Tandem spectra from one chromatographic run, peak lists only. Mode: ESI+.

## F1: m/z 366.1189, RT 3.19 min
strong (>30%): 88.1091 279.0936 282.1942 324.1610 324.1931 331.1935 331.2977 349.3166
medium (5-30%): 127.0803 149.0173

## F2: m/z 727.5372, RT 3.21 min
strong (>30%): 667.5166
medium (5-30%): 309.2113 323.2244 443.2666 607.5010 727.5372
weak (<5%): 383.2448

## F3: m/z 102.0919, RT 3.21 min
strong (>30%): 60.0477 102.0933
medium (5-30%): 60.0836
weak (<5%): 58.0680 74.0985

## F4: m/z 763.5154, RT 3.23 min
strong (>30%): 727.5412 763.5093
medium (5-30%): 309.2080 383.2397 401.2527 635.4824 635.5046 653.4963
weak (<5%): 383.2582 419.2322 475.2838 690.4543 690.4741 703.4637

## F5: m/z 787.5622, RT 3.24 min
strong (>30%): 443.2671 787.5573
medium (5-30%): 309.2082 383.2411 635.4900 653.5052 727.5307
weak (<5%): 184.0737 401.2566 475.2900 635.5065 653.4730 667.5196 695.5072

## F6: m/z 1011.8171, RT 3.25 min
strong (>30%): 667.5140 1011.8050
medium (5-30%): 635.4929 727.5284 951.6185
weak (<5%): 309.2161 383.2372 383.2737 653.4985 667.4695 727.5546

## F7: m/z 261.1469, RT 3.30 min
strong (>30%): 98.9753 201.0776
medium (5-30%): 99.9789 116.9853 140.0001 141.0021 141.0405 158.9965 159.0298 159.9978 160.0331 200.0581 243.1979 261.1498

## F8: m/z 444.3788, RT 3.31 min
strong (>30%): 59.0647 324.2251 444.3771
medium (5-30%): 185.1161 310.2094 315.1726 315.2485 384.2515 409.3552 427.3015 427.3374 427.3701
weak (<5%): 217.9650 427.3885

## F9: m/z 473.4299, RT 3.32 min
strong (>30%): 88.1123 413.2600 473.4308
medium (5-30%): 455.3762
weak (<5%): 88.0743 353.2176 353.2345 353.2488 353.2952

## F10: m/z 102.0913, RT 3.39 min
strong (>30%): 60.0479 102.0931
medium (5-30%): 60.0840
weak (<5%): 58.0691

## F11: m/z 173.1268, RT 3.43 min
strong (>30%): 89.0347 113.9508 131.0823 154.9755 173.1270
medium (5-30%): 54.9420 69.9615 71.9428 81.0723 115.0914 137.0607 154.9304 154.9940 155.0666

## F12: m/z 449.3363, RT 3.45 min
strong (>30%): 59.0633 449.3361
medium (5-30%): 366.2119 431.3911
weak (<5%): 84.0844 284.9525 329.0176 329.3044 345.0193 348.1765 366.1647 388.9681

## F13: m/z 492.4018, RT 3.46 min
strong (>30%): 102.1276 475.2942 492.4001
medium (5-30%): 149.0192 167.0381 307.1137 363.1753 391.2838 419.2299
weak (<5%): 100.1126 101.1111 251.0496 307.1022 363.1490

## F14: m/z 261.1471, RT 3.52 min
strong (>30%): 98.9753
medium (5-30%): 99.9801 139.9996 140.9626 141.0017 141.0394 158.9958 159.0358 159.0491 160.0001 160.0338 201.0058 201.0217 201.0669

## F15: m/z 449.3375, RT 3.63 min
strong (>30%): 59.0624 449.3390
medium (5-30%): 431.0862
weak (<5%): 59.0835 83.0893 225.0600 265.0909 306.1737 431.3585

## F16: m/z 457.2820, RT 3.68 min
strong (>30%): 323.2248 457.2810
medium (5-30%): 397.2636
weak (<5%): 337.2441 341.2319 397.2958

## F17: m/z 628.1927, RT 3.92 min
strong (>30%): 355.0693 371.0987 628.1915
medium (5-30%): 207.0302 223.0616 266.9973 281.0497 297.0806 341.0157 429.0890 445.1183 593.1564
weak (<5%): 241.0712 611.1675

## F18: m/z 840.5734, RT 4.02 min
strong (>30%): 840.5714
medium (5-30%): 184.0728 804.5483 822.5575
weak (<5%): 522.3602 657.5012 670.4417 742.4925 780.3618 781.4690

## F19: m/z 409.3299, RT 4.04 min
strong (>30%): 149.0218 392.2870 409.3273
medium (5-30%): 150.0258
weak (<5%): 71.0867 113.1364 167.0305 168.0374 198.9563 279.1505 280.1611 391.3602 391.3983

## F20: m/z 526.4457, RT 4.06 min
strong (>30%): 88.1143 526.4493
medium (5-30%): 473.4357 509.4385
weak (<5%): 115.0762 133.0833 363.3270 466.2635 508.4337 508.4544 509.3794 509.4150 509.4670 524.7267

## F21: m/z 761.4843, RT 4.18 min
strong (>30%): 219.1735 761.4794
medium (5-30%): 744.4548
weak (<5%): 179.1057 184.0724 203.1423 701.4097

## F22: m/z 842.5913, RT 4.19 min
strong (>30%): 806.5643 824.5771 842.5840
medium (5-30%): 184.0719
weak (<5%): 674.4355 674.4626

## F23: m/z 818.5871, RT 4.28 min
strong (>30%): 818.5862
medium (5-30%): 184.0720 800.5792
weak (<5%): 635.4672 759.4531

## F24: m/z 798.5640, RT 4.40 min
strong (>30%): 780.5491 798.5552
medium (5-30%): 184.0716 391.2846 739.4751
weak (<5%): 615.4901

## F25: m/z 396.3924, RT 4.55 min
strong (>30%): 59.0623 338.3430 396.3924
medium (5-30%): 121.0995 139.1163 321.3167 336.2505 379.3708
weak (<5%): 83.0822 101.0606 338.3133

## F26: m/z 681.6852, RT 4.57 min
strong (>30%): 344.3486
medium (5-30%): 343.3490 621.3139 681.6899
weak (<5%): 343.2505 509.1866 509.1995 565.2432

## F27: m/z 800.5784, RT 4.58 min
strong (>30%): 782.5642 800.5746
medium (5-30%): 184.0722

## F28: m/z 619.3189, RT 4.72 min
strong (>30%): 184.0651

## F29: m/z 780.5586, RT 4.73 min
strong (>30%): 720.2775 780.5526
medium (5-30%): 184.0720
weak (<5%): 621.4733 621.5033 660.2685 719.2640 719.2944 738.2911 762.5063

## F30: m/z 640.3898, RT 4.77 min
strong (>30%): 623.3168
medium (5-30%): 455.1292 510.1891 511.1917 566.2509 567.2539
weak (<5%): 223.0514 224.0547 280.1184 336.1792 337.1838 454.1259 509.1842 622.3144

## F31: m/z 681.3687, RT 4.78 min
strong (>30%): 509.1840 621.3093
medium (5-30%): 335.1770 453.1223 565.2469 681.3680
weak (<5%): 223.0516 271.2051 279.1133

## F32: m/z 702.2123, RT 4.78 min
strong (>30%): 355.0685 371.0996 429.0891 445.1179 702.2132
medium (5-30%): 223.0623 266.9983 281.0510 297.0807 341.0197 644.2935 667.1737
weak (<5%): 207.0321 519.1440

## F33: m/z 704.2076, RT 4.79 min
strong (>30%): 644.2946 704.2122
medium (5-30%): 341.0131 343.0149 355.0717 356.0698 357.0671 371.1017 372.1003 373.0978 429.0863 431.0870 445.1224 447.1191

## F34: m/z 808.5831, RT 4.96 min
strong (>30%): 790.5710 808.5757
medium (5-30%): 184.0720
weak (<5%): 625.5052 625.5379 749.5003 749.5261 790.6360 806.0220

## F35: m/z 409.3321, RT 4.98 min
strong (>30%): 149.0228 392.2900 409.3317
medium (5-30%): 150.0249 151.0759 163.0731 165.0920 191.1065 237.1499 251.1658 279.1617 279.1908 280.1604 321.2327

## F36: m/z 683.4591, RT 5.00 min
strong (>30%): 683.4632
medium (5-30%): 59.0647 500.4874 623.3228 623.4208
weak (<5%): 410.2666 493.3869 545.2830 579.2853 623.2890 624.4712 624.4985 666.4440 678.1035

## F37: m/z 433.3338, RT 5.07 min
strong (>30%): 71.0887 85.1034 141.1609 149.0222
medium (5-30%): 57.0707 127.1489 275.1660 289.1758 289.2033 307.1898 307.2185 311.0663 341.2061 416.3606

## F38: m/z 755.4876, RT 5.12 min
strong (>30%): 697.5230 755.4946
medium (5-30%): 184.0724 514.4610 638.4523
weak (<5%): 262.0499 264.0436 514.4399 572.4809 638.4124 695.2921 696.5106

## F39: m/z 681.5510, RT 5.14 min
strong (>30%): 622.4796 681.5515
medium (5-30%): 498.4831
weak (<5%): 468.4755 474.4605 492.4827 509.1920 621.2961 622.5278

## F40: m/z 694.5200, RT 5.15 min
strong (>30%): 694.5165
medium (5-30%): 474.4651 492.4785 579.5323 664.9810
weak (<5%): 280.2572 346.0132 448.7795 610.3958 624.4088 654.4145 665.4780 692.2849 692.3154

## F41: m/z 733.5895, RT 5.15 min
strong (>30%): 184.0723 675.5414 733.5873
weak (<5%): 715.5754

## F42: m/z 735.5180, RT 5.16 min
strong (>30%): 697.5309 705.5126 735.5199
medium (5-30%): 146.9751 184.0720 514.4539 514.4847 552.4905 638.4306 638.4575 676.4688 677.5350 677.5577
weak (<5%): 185.0728

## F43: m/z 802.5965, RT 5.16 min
strong (>30%): 784.5831 802.5933
medium (5-30%): 184.0721

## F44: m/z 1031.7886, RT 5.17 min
strong (>30%): 1031.7925
medium (5-30%): 492.4641 694.5093 1029.0170
weak (<5%): 184.0709 695.0204

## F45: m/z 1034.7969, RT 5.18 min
strong (>30%): 697.5195
medium (5-30%): 514.4536 638.4537 698.5203 724.5431 1034.7947
weak (<5%): 104.1095 414.2998 638.4333 697.5809 1014.3389

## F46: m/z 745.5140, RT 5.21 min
strong (>30%): 713.4898 745.5250
medium (5-30%): 184.0738 642.4307
weak (<5%): 219.1855 642.4061 689.4047 708.5680 713.5551 724.5479

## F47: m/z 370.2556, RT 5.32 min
strong (>30%): 370.2580
medium (5-30%): 162.9487 222.0226 262.2546 361.2506 361.2726
weak (<5%): 83.0854 86.1022 95.0801 118.9198 173.1162 222.0135 282.0360 353.3174

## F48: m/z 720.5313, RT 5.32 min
strong (>30%): 720.5289
medium (5-30%): 500.4794 518.4938 690.9922
weak (<5%): 184.0735 280.2659 444.2180 461.7842 501.4902 654.4057 662.4063 680.4296 680.4606 691.5021

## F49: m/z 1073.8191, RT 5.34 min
strong (>30%): 723.5423 1073.8195
medium (5-30%): 540.4825 664.4658 724.5490
weak (<5%): 724.5263

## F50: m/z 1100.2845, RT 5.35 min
strong (>30%): 723.5463 1100.2980
medium (5-30%): 724.5331 724.5707 1080.0042
weak (<5%): 540.4699 664.4433 664.4681 664.4800 665.4769 708.5780 712.5380 776.5007 1069.2856

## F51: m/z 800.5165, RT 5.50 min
strong (>30%): 800.5244
medium (5-30%): 617.4548 741.4405
weak (<5%): 184.0706 185.0773 595.4658 613.5029 613.5218 782.5605

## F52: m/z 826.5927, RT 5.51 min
strong (>30%): 808.5827 826.5828
medium (5-30%): 184.0722 643.4692 767.4594

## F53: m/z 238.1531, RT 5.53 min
strong (>30%): 221.1528 238.1559
medium (5-30%): 57.0723 84.0831 95.0254 112.0513 137.0737 137.0982 154.0942 154.1207 163.1056 165.1198 196.1095 196.1478

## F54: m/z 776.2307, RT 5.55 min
strong (>30%): 355.0707 371.1007 593.4550 717.4404 776.2284
medium (5-30%): 267.0000 281.0512 297.0860 341.0179 429.0880 445.1218 503.1070 741.1981
weak (<5%): 571.4764

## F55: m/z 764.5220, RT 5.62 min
strong (>30%): 764.5237
medium (5-30%): 705.4480 752.5209
weak (<5%): 184.0725 569.4423 579.5397 581.4513 581.4770 593.4517 623.4971 693.4435 717.4583 746.5036 753.5269

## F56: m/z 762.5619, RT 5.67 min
strong (>30%): 762.5580
medium (5-30%): 184.0715 621.4875
weak (<5%): 184.0956 185.0669 573.4750 621.5349 704.5716 704.5876 760.1422

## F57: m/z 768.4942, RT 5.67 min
strong (>30%): 184.0724 709.4113 750.5397
medium (5-30%): 162.9528 585.4273 585.4703 626.5480 627.5236 627.5536 709.4786 709.5030 725.5770 752.5198 766.0588

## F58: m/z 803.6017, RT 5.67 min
strong (>30%): 219.1735 220.1768 786.5280
medium (5-30%): 221.1792 620.4619 744.4574
weak (<5%): 184.0714 203.1425 730.4692

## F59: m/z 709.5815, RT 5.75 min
strong (>30%): 709.5775
medium (5-30%): 526.5146 650.5024
weak (<5%): 184.0728 496.4736 496.5114 502.5128 520.5146 526.4874 632.4990 649.4744

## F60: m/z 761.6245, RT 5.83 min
strong (>30%): 703.5733
medium (5-30%): 184.0726 761.6216

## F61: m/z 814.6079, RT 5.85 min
strong (>30%): 756.5502
medium (5-30%): 184.0731 796.6221 814.6125
weak (<5%): 755.4578

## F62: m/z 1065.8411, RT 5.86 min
strong (>30%): 703.5701 725.5645 1065.8419
medium (5-30%): 184.0740 542.4771 666.4812 725.5281
weak (<5%): 666.4556 666.5278 704.5676 726.5429 726.5645

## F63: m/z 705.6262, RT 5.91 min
strong (>30%): 184.0727 185.0756
medium (5-30%): 186.0770 687.5698
weak (<5%): 124.9990 703.3293

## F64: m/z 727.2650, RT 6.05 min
strong (>30%): 544.5043 668.4925
medium (5-30%): 184.0731 586.4982
weak (<5%): 146.9824 668.5475 686.2023 725.5450

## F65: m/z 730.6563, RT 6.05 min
strong (>30%): 184.0728 185.0755
medium (5-30%): 124.9995 712.5793 728.2578
weak (<5%): 86.0974

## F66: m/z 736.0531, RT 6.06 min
strong (>30%): 736.0585
medium (5-30%): 184.0730 185.0740 186.0801 528.5122 546.5280 706.5193
weak (<5%): 502.5097 520.4971 529.5217 552.5344 676.5230 707.0268 730.5875

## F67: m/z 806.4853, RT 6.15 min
strong (>30%): 184.0719
medium (5-30%): 124.9988 184.9602 496.3362 803.9932
weak (<5%): 86.0970 184.8559 185.1666 478.3247 550.3265 623.4969

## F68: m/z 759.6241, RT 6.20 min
strong (>30%): 184.0726 185.0750
medium (5-30%): 124.9996 757.1478
weak (<5%): 86.0980 184.9616 496.3364 497.3398 576.5028

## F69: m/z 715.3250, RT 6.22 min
strong (>30%): 184.0681 184.0830 574.4922 698.4840

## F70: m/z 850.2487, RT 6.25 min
strong (>30%): 355.0727 850.2429
medium (5-30%): 281.0509 341.0231 371.0996 429.0840 445.1043 445.1187 503.1174
weak (<5%): 147.0723 184.0722 445.1396 815.2084 815.2310

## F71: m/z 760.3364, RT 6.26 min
strong (>30%): 184.0723 185.0750
medium (5-30%): 124.9994 186.0767 758.1450
weak (<5%): 86.0974

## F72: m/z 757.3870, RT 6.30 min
strong (>30%): 184.0725
medium (5-30%): 124.9986 185.0780

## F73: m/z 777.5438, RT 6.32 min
strong (>30%): 777.5352
medium (5-30%): 478.3246 502.3328 575.5037
weak (<5%): 184.0719 579.5321 637.4270 640.2527 649.4233 649.9212 664.2540 737.4194 737.4548 759.5892

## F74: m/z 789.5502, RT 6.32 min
strong (>30%): 789.5507
medium (5-30%): 184.0720 772.5465
weak (<5%): 185.0777 478.3245 502.3219 502.3343 559.3220 588.2950 661.3989 714.4724 756.5309 757.5710 771.5309

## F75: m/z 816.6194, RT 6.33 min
strong (>30%): 758.5651 816.6114
medium (5-30%): 184.0724

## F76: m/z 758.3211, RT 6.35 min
strong (>30%): 184.0720
medium (5-30%): 124.9991 184.9606 496.3363 756.1483
weak (<5%): 86.0972 166.0614 184.8558 185.1669 478.3263 502.3240 575.5010

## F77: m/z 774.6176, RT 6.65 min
strong (>30%): 184.0729 385.2729 390.2762
medium (5-30%): 185.0753 186.0766 508.2797 633.5181 772.1077
weak (<5%): 756.5253

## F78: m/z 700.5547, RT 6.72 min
strong (>30%): 337.2729 364.2596
medium (5-30%): 460.2800 559.5051
weak (<5%): 266.2844 279.2682 438.2974 682.5174

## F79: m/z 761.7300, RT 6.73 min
strong (>30%): 184.0725 185.0747
medium (5-30%): 124.9995 184.9619 759.1592
weak (<5%): 86.0976 166.0621 184.8565 496.3373 497.3415 505.3481 578.5191

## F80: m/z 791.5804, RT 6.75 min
strong (>30%): 791.5778
medium (5-30%): 184.0708 732.4930 759.5721 774.5547
weak (<5%): 606.5360 606.5656 660.4655 731.4941 732.5214 758.5651 759.6093 762.5276 774.6226

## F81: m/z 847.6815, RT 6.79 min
strong (>30%): 760.5809
medium (5-30%): 184.0720

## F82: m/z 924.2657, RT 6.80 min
strong (>30%): 924.2675
medium (5-30%): 341.0180 355.0710 371.0996 429.0856 445.1162 889.2390
weak (<5%): 223.0579 266.9956 281.0515 651.1447 889.1878 889.2132 889.2915

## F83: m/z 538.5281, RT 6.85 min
strong (>30%): 264.2673 520.5038
medium (5-30%): 236.2362 282.2796 502.4958
weak (<5%): 252.2661 490.4927

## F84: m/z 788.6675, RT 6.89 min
strong (>30%): 184.0725 185.0752
medium (5-30%): 124.9998 186.0768 786.0894
weak (<5%): 86.0977 525.3730

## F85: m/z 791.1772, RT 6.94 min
strong (>30%): 184.0725 185.0754 186.0772
medium (5-30%): 187.0807 188.0840 603.5247 650.5111 650.5518 748.5030 786.5926 788.6117 789.0795

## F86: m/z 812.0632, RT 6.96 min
strong (>30%): 184.0730
medium (5-30%): 185.0760
weak (<5%): 124.9991 186.0768 810.0068

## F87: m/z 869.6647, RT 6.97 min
strong (>30%): 786.5980
medium (5-30%): 184.0711 811.6025 869.6590

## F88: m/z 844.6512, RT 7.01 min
strong (>30%): 786.5982 844.6420
medium (5-30%): 184.0719

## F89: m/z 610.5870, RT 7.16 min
strong (>30%): 610.5858
medium (5-30%): 59.0637 312.2597 338.2755 575.4918
weak (<5%): 264.2657 283.2672 311.2563 313.2679 337.2789 339.2816 369.3603 534.5306 593.4991

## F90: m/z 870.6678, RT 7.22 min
strong (>30%): 812.6132
medium (5-30%): 184.0719
weak (<5%): 787.6036

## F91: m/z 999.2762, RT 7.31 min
strong (>30%): 999.2776
medium (5-30%): 355.0689 371.1047 430.0865 445.1196 504.1427 822.6194 964.2527
weak (<5%): 341.0099 356.0741 372.1054 446.1198 964.2149 982.5329

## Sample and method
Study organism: Homo sapiens
Title: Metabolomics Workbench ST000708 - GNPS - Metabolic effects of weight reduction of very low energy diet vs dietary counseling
